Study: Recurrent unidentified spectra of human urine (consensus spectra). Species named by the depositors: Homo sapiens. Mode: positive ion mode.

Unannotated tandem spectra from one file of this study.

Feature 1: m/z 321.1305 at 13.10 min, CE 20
163.133 / 1; 178.228 / 1; 207.054 / 2; 211.028 / 3; 233.070 / 5; 251.080 / 3; 256.979 / 3; 257.070 / 2; 274.990 / 13; 277.096 / 13; 293.000 / 8; 303.142 / 2; 303.194 / 1; 321.132 / 100

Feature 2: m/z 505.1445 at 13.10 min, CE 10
429.232 / 2; 505.145 / 100

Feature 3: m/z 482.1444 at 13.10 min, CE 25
248.034 / 25; 262.013 / 16; 263.057 / 16; 292.060 / 17; 306.039 / 32; 307.083 / 17; 350.065 / 32; 364.081 / 35; 380.112 / 15; 394.092 / 100; 395.095 / 11; 439.126 / 18; 452.134 / 17; 482.144 / 11

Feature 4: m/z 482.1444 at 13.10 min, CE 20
248.034 / 19; 262.013 / 14; 292.060 / 9; 305.135 / 10; 306.039 / 17; 350.065 / 39; 351.072 / 7; 364.081 / 17; 380.112 / 17; 394.092 / 100; 395.095 / 11; 439.126 / 19; 452.134 / 28; 482.144 / 39

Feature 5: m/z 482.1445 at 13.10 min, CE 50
173.997 / 25; 177.992 / 27; 192.008 / 42; 193.015 / 28; 204.007 / 34; 205.015 / 58; 219.031 / 100; 222.018 / 87; 235.997 / 34; 248.034 / 33; 249.042 / 90; 263.057 / 38; 293.068 / 37; 306.039 / 23

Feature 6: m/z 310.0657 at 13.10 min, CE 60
56.965 / 6; 78.997 / 36; 97.008 / 100; 105.034 / 11; 183.023 / 25; 201.034 / 26

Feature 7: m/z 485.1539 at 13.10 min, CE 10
462.043 / 1; 480.055 / 1; 485.153 / 100

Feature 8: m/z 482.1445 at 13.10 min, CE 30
219.031 / 29; 222.018 / 21; 248.034 / 46; 262.013 / 28; 263.057 / 41; 292.060 / 45; 306.039 / 100; 307.083 / 44; 337.094 / 21; 350.065 / 22; 351.073 / 29; 364.081 / 75; 394.092 / 76; 425.147 / 23

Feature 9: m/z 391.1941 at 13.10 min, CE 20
149.023 / 2; 177.054 / 1; 197.042 / 1; 215.031 / 1; 215.053 / 1; 215.068 / 1; 215.117 / 1; 327.142 / 1; 373.089 / 1; 391.194 / 100

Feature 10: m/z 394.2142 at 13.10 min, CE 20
218.081 / 2; 219.063 / 1; 219.098 / 1; 309.076 / 1; 394.214 / 100

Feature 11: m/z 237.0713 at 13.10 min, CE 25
91.054 / 1; 111.005 / 29; 121.028 / 1; 149.056 / 18; 172.976 / 2; 237.071 / 100

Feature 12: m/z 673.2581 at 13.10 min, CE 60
56.965 / 14; 100.991 / 10; 119.002 / 32; 137.012 / 8; 145.017 / 27; 163.028 / 98; 181.038 / 9; 189.044 / 72; 207.054 / 73; 231.054 / 5; 233.070 / 100; 251.080 / 21; 259.085 / 6; 277.096 / 27

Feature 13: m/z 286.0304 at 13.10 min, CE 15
220.008 / 14; 220.992 / 4; 245.003 / 9; 263.014 / 100

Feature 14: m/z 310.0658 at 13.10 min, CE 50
56.965 / 6; 72.045 / 5; 78.997 / 34; 85.029 / 5; 97.008 / 83; 105.034 / 13; 130.065 / 4; 183.023 / 96; 197.012 / 5; 201.034 / 100; 287.050 / 8

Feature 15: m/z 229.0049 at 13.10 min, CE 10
186.983 / 8; 197.057 / 4; 201.010 / 100; 206.011 / 13; 206.062 / 18; 229.005 / 50

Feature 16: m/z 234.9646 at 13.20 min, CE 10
155.008 / 26; 192.981 / 13; 193.054 / 4; 193.930 / 16; 194.996 / 7; 210.951 / 4; 210.992 / 6; 211.065 / 13; 211.941 / 3; 213.007 / 3; 213.044 / 8; 217.122 / 5; 217.999 / 3; 234.965 / 100

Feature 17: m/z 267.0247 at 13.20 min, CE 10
132.012 / 5; 220.992 / 5; 226.008 / 4; 244.008 / 100; 249.112 / 4

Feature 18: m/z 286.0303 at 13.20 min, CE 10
244.917 / 4; 245.003 / 8; 263.014 / 100; 263.041 / 8

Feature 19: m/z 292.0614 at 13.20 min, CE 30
96.956 / 6; 105.069 / 5; 107.048 / 20; 129.030 / 32; 130.064 / 6; 152.031 / 7; 179.002 / 5; 185.011 / 6; 186.019 / 100; 224.059 / 12; 231.054 / 10; 250.051 / 5; 268.049 / 6; 292.061 / 26

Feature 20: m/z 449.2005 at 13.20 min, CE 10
52.009 / 1; 71.891 / 2; 159.909 / 2; 227.251 / 2; 273.074 / 3; 273.111 / 3; 273.167 / 4; 303.048 / 3; 377.437 / 2; 389.113 / 3; 449.200 / 100

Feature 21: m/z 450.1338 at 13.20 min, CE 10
85.977 / 2; 128.009 / 2; 373.164 / 4; 389.069 / 2; 406.144 / 8; 408.932 / 3; 408.976 / 3; 410.060 / 4; 426.945 / 18; 427.944 / 7; 428.070 / 6; 433.105 / 4; 444.954 / 2; 450.135 / 100

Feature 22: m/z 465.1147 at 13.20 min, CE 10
69.894 / 5; 91.091 / 4; 225.788 / 4; 229.050 / 79; 244.752 / 5; 396.712 / 5; 405.082 / 100; 419.043 / 7; 458.700 / 4

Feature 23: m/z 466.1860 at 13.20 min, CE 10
290.058 / 1; 290.154 / 1; 466.186 / 100

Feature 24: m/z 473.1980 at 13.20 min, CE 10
109.145 / 2; 177.021 / 2; 216.034 / 2; 232.906 / 2; 269.176 / 1; 269.699 / 2; 297.076 / 3; 297.166 / 2; 323.971 / 2; 362.738 / 2; 413.076 / 5; 413.109 / 2; 469.557 / 2; 473.198 / 100

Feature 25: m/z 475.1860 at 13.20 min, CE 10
134.110 / 2; 188.855 / 2; 248.010 / 2; 264.095 / 3; 269.824 / 2; 300.083 / 2; 312.999 / 2; 339.835 / 2; 400.064 / 2; 409.082 / 1; 442.078 / 2; 472.178 / 2; 475.186 / 100

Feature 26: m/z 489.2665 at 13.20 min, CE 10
429.234 / 100

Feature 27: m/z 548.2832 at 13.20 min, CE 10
53.919 / 4; 80.010 / 4; 178.838 / 4; 188.973 / 4; 245.773 / 4; 253.805 / 3; 305.222 / 4; 317.922 / 3; 337.073 / 4; 428.330 / 4; 440.935 / 4; 454.357 / 4; 533.906 / 4; 548.284 / 100

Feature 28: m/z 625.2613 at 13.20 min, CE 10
56.076 / 3; 88.018 / 3; 111.888 / 3; 120.034 / 3; 172.080 / 3; 196.996 / 3; 230.810 / 2; 236.982 / 3; 283.009 / 3; 327.146 / 3; 457.468 / 3; 499.159 / 3; 625.261 / 100

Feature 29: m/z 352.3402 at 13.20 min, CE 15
93.037 / 10; 174.055 / 14; 283.049 / 11; 301.060 / 5; 311.314 / 9; 329.324 / 100; 352.340 / 67

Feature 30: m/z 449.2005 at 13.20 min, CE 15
75.074 / 3; 82.036 / 3; 203.085 / 3; 205.196 / 3; 245.294 / 3; 256.063 / 3; 273.075 / 9; 273.110 / 10; 273.168 / 30; 354.402 / 3; 375.210 / 3; 380.389 / 3; 430.426 / 3; 449.200 / 100

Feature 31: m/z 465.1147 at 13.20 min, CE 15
229.050 / 100; 289.141 / 7; 405.083 / 56; 405.112 / 5; 419.044 / 7; 437.056 / 4

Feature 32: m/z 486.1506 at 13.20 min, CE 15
486.152 / 100; 486.198 / 20

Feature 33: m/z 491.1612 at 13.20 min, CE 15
102.086 / 2; 103.039 / 3; 108.039 / 2; 136.003 / 2; 201.192 / 2; 281.784 / 2; 295.334 / 2; 335.961 / 2; 343.887 / 2; 429.233 / 3; 430.237 / 12; 431.239 / 2; 447.135 / 3; 491.161 / 100

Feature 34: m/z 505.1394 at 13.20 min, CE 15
56.010 / 1; 103.039 / 2; 228.810 / 1; 235.117 / 3; 336.142 / 1; 398.212 / 2; 399.095 / 2; 399.211 / 2; 443.212 / 2; 444.215 / 3; 445.137 / 3; 445.217 / 2; 447.235 / 2; 505.140 / 100

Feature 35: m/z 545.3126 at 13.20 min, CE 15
117.085 / 100; 545.311 / 7

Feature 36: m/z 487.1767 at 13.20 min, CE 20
487.177 / 100

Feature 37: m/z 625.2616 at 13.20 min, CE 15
71.963 / 3; 80.964 / 3; 117.146 / 3; 153.923 / 3; 178.226 / 8; 273.076 / 3; 383.671 / 3; 408.503 / 3; 449.228 / 22; 457.781 / 3; 523.077 / 4; 552.985 / 3; 574.574 / 3; 625.261 / 100

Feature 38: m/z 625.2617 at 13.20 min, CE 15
78.057 / 2; 148.140 / 2; 173.875 / 3; 230.044 / 3; 238.148 / 3; 243.762 / 4; 264.946 / 4; 273.196 / 4; 392.431 / 5; 449.229 / 24; 479.501 / 3; 600.906 / 3; 625.261 / 100

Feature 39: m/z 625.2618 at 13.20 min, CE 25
93.944 / 6; 163.941 / 7; 170.077 / 6; 189.055 / 25; 202.107 / 7; 206.764 / 6; 349.740 / 5; 365.086 / 11; 390.155 / 18; 449.229 / 100; 490.491 / 7; 519.888 / 7; 625.263 / 23

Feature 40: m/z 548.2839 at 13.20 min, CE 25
92.941 / 4; 128.996 / 4; 178.225 / 6; 186.160 / 4; 266.980 / 5; 294.194 / 7; 322.187 / 4; 338.184 / 5; 401.217 / 9; 449.669 / 4; 484.024 / 4; 504.294 / 33; 529.771 / 4; 548.284 / 100

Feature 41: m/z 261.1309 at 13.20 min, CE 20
261.131 / 100

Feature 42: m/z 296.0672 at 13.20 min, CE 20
178.225 / 6; 208.014 / 22; 232.929 / 7; 244.887 / 5; 252.041 / 34; 255.017 / 6; 255.091 / 5; 272.865 / 5; 272.883 / 5; 273.027 / 22; 273.101 / 13; 273.866 / 4; 294.053 / 4; 296.067 / 100

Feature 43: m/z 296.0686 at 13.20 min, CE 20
208.014 / 14; 214.917 / 4; 229.075 / 4; 244.887 / 4; 252.041 / 27; 255.016 / 5; 255.032 / 4; 272.866 / 6; 273.027 / 20; 273.065 / 7; 273.101 / 10; 273.867 / 4; 291.037 / 4; 296.067 / 100

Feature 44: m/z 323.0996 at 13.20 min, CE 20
233.070 / 7; 276.855 / 4; 277.096 / 100; 277.853 / 5

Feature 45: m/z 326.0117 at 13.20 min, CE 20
75.026 / 8; 93.037 / 13; 202.018 / 13; 220.028 / 72; 238.039 / 100; 244.040 / 11; 246.020 / 15; 256.049 / 15; 262.050 / 54; 280.061 / 29; 283.990 / 46; 302.001 / 57; 302.960 / 8; 326.012 / 11

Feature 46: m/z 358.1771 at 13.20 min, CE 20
61.904 / 1; 73.014 / 1; 84.899 / 1; 86.096 / 1; 97.933 / 1; 101.080 / 1; 116.071 / 1; 133.086 / 1; 176.173 / 1; 215.105 / 1; 241.107 / 1; 292.092 / 1; 322.155 / 2; 358.177 / 100

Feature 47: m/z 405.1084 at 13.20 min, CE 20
176.969 / 15; 211.063 / 52; 211.098 / 7; 213.043 / 9; 229.037 / 9; 229.074 / 41; 229.142 / 48; 230.082 / 7; 259.018 / 7; 271.049 / 21; 271.084 / 100; 283.085 / 27; 301.095 / 9; 405.108 / 28

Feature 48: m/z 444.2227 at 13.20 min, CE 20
114.066 / 2; 178.228 / 5; 251.186 / 5; 268.191 / 38; 367.083 / 2; 385.095 / 2; 403.106 / 3; 439.844 / 2; 444.223 / 100

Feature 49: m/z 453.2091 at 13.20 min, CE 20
65.033 / 2; 109.111 / 2; 142.912 / 2; 168.079 / 2; 178.227 / 4; 205.016 / 3; 213.162 / 2; 259.098 / 2; 277.105 / 6; 277.142 / 19; 411.172 / 2; 440.677 / 2; 443.014 / 2; 453.209 / 100

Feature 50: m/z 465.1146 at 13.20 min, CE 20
229.050 / 100; 289.141 / 6; 405.084 / 13

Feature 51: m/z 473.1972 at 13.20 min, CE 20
92.923 / 3; 93.115 / 3; 110.859 / 3; 134.041 / 3; 210.151 / 3; 272.885 / 3; 297.075 / 6; 297.168 / 10; 309.366 / 3; 318.801 / 3; 331.786 / 3; 365.745 / 3; 381.086 / 3; 473.198 / 100

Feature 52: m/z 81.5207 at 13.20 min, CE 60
56.965 / 15; 63.943 / 100

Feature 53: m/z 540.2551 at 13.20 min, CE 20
60.967 / 4; 74.994 / 4; 258.108 / 19; 286.981 / 4; 300.061 / 5; 303.716 / 4; 315.072 / 5; 448.544 / 6; 459.487 / 5; 470.542 / 4; 499.468 / 5; 504.237 / 4; 522.245 / 100; 540.255 / 92

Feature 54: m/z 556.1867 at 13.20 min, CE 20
114.067 / 7; 169.917 / 5; 196.133 / 63; 380.152 / 56; 406.105 / 5; 444.691 / 5; 462.278 / 5; 469.851 / 4; 556.185 / 100

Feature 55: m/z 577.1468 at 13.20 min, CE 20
509.159 / 100; 519.113 / 5

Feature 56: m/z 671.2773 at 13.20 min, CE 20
495.241 / 100; 671.274 / 25

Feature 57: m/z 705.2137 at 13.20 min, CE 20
178.225 / 9; 529.180 / 100; 529.227 / 5

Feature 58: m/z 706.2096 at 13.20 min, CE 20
178.228 / 8; 529.175 / 5; 530.132 / 4; 530.178 / 100

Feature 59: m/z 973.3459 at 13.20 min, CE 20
332.829 / 5; 372.908 / 4; 407.240 / 4; 408.892 / 5; 469.304 / 4; 487.177 / 100; 509.159 / 5; 697.183 / 5; 705.644 / 5; 783.819 / 4; 866.828 / 5; 872.063 / 4; 928.268 / 4; 969.140 / 5

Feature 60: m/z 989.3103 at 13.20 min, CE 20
503.142 / 100

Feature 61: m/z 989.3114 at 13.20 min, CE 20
178.225 / 5; 503.142 / 100; 509.157 / 4

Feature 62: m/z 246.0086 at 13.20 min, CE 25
114.971 / 4; 163.002 / 7; 176.972 / 7; 181.966 / 69; 182.974 / 7; 199.977 / 100; 200.985 / 8; 204.982 / 70; 205.990 / 6; 222.993 / 27

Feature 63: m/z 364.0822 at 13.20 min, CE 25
179.014 / 7; 195.009 / 12; 204.034 / 9; 222.044 / 100; 240.055 / 21; 251.036 / 6; 260.060 / 7; 264.066 / 21; 282.077 / 4; 304.050 / 23; 322.060 / 37

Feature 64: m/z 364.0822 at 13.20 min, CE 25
178.006 / 6; 179.014 / 15; 195.009 / 21; 204.034 / 10; 221.128 / 5; 222.044 / 100; 232.928 / 4; 240.055 / 26; 251.036 / 12; 260.060 / 6; 264.066 / 19; 300.110 / 4; 304.049 / 20; 322.060 / 39

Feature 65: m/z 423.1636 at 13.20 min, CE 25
247.131 / 100; 423.163 / 14

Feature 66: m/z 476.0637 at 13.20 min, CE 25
135.044 / 15; 148.076 / 9; 241.015 / 17; 241.141 / 5; 257.117 / 6; 321.166 / 5; 331.063 / 28; 388.084 / 100; 389.193 / 5; 406.093 / 12; 432.181 / 4

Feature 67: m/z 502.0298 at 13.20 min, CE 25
68.951 / 6; 229.049 / 6; 291.064 / 6; 302.980 / 25; 316.809 / 5; 320.991 / 24; 326.137 / 18; 344.008 / 6; 344.992 / 26; 356.991 / 14; 363.002 / 8; 372.987 / 18; 401.017 / 7; 461.002 / 100

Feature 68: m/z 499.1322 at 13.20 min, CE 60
119.972 / 26; 134.959 / 100; 136.974 / 23; 148.975 / 37; 150.990 / 29; 160.975 / 62; 162.990 / 70; 177.006 / 22; 178.985 / 43; 181.001 / 28; 205.001 / 40; 207.016 / 83; 221.032 / 21; 251.042 / 40

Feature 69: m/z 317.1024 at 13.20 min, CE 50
56.965 / 7; 131.998 / 6; 141.982 / 8; 159.993 / 8; 175.987 / 8; 185.049 / 8; 186.008 / 4; 187.064 / 6; 197.049 / 21; 213.080 / 17; 215.059 / 100; 231.090 / 7; 233.070 / 16; 234.030 / 13

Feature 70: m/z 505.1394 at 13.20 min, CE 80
56.965 / 9; 80.945 / 12; 98.956 / 15; 103.039 / 7; 116.966 / 100; 130.982 / 21; 142.982 / 83; 154.963 / 14; 156.998 / 32; 168.997 / 15; 185.048 / 8; 187.008 / 22; 198.989 / 8; 215.059 / 15

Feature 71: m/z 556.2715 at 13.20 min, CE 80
114.066 / 100; 128.067 / 5; 152.099 / 5; 178.227 / 14; 213.870 / 5; 215.976 / 5; 241.037 / 5; 295.078 / 6; 346.040 / 6; 362.175 / 6; 475.901 / 6; 485.714 / 6; 516.445 / 5; 526.627 / 6

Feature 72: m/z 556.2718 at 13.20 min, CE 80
114.066 / 100

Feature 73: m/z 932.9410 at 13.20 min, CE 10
300.156 / 33; 412.220 / 4; 440.215 / 100; 441.218 / 15; 470.226 / 5; 497.236 / 11

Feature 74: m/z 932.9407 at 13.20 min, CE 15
169.133 / 6; 178.228 / 6; 254.151 / 6; 300.156 / 62; 301.158 / 5; 312.156 / 7; 341.146 / 5; 412.220 / 16; 440.215 / 100; 441.217 / 16; 470.227 / 9; 497.237 / 16; 567.279 / 7; 838.507 / 4

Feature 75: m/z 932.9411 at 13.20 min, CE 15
178.226 / 7; 300.156 / 62; 301.158 / 4; 341.145 / 4; 412.220 / 19; 422.205 / 5; 440.215 / 100; 441.218 / 10; 470.226 / 9; 497.237 / 20; 567.278 / 9

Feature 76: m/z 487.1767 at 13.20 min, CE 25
103.039 / 1; 429.171 / 4; 487.176 / 100

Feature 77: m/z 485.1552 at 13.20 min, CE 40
162.990 / 40; 177.006 / 11; 181.001 / 16; 205.001 / 20; 207.017 / 100; 221.032 / 29; 249.027 / 13; 251.043 / 98; 295.069 / 64; 339.096 / 50; 383.122 / 29; 397.101 / 22; 427.149 / 48; 485.154 / 42

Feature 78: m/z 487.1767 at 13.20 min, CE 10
487.177 / 100

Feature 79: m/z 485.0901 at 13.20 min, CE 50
56.964 / 14; 97.991 / 54; 116.002 / 100; 134.012 / 65; 184.064 / 5; 210.080 / 80; 228.090 / 45; 234.080 / 5; 251.106 / 76; 252.090 / 23; 252.110 / 4; 267.101 / 8; 269.117 / 24; 270.101 / 12

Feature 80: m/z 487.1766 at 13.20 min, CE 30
103.039 / 1; 429.171 / 14; 487.176 / 100

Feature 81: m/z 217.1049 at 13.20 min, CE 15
217.105 / 100

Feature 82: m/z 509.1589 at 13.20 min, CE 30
65.978 / 3; 133.910 / 5; 147.821 / 3; 275.823 / 3; 312.022 / 3; 333.097 / 10; 337.139 / 5; 351.201 / 5; 364.232 / 5; 378.802 / 5; 401.023 / 5; 407.472 / 5; 458.963 / 5; 509.158 / 100

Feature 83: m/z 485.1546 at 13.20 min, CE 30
162.990 / 2; 207.017 / 7; 221.032 / 2; 251.043 / 15; 291.016 / 2; 295.069 / 11; 309.048 / 3; 339.096 / 6; 374.027 / 2; 383.122 / 10; 397.101 / 9; 427.148 / 13; 483.137 / 2; 485.154 / 100

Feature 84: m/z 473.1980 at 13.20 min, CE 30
76.975 / 1; 178.215 / 2; 221.129 / 1; 253.176 / 1; 255.054 / 2; 290.199 / 1; 296.094 / 2; 297.074 / 2; 297.094 / 2; 297.167 / 4; 343.974 / 2; 376.797 / 2; 404.398 / 1; 473.198 / 100

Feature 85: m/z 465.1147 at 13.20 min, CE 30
229.050 / 100

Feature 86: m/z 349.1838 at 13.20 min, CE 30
349.184 / 100

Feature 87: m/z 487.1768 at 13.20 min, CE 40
429.171 / 100; 487.177 / 69

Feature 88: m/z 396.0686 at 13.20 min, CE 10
316.112 / 6; 396.068 / 100

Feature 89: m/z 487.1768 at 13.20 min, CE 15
487.177 / 100

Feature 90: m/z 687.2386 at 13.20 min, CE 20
511.207 / 100; 687.242 / 5

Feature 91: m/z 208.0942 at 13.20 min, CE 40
84.960 / 100; 90.055 / 4; 91.054 / 14; 102.970 / 15; 167.055 / 8
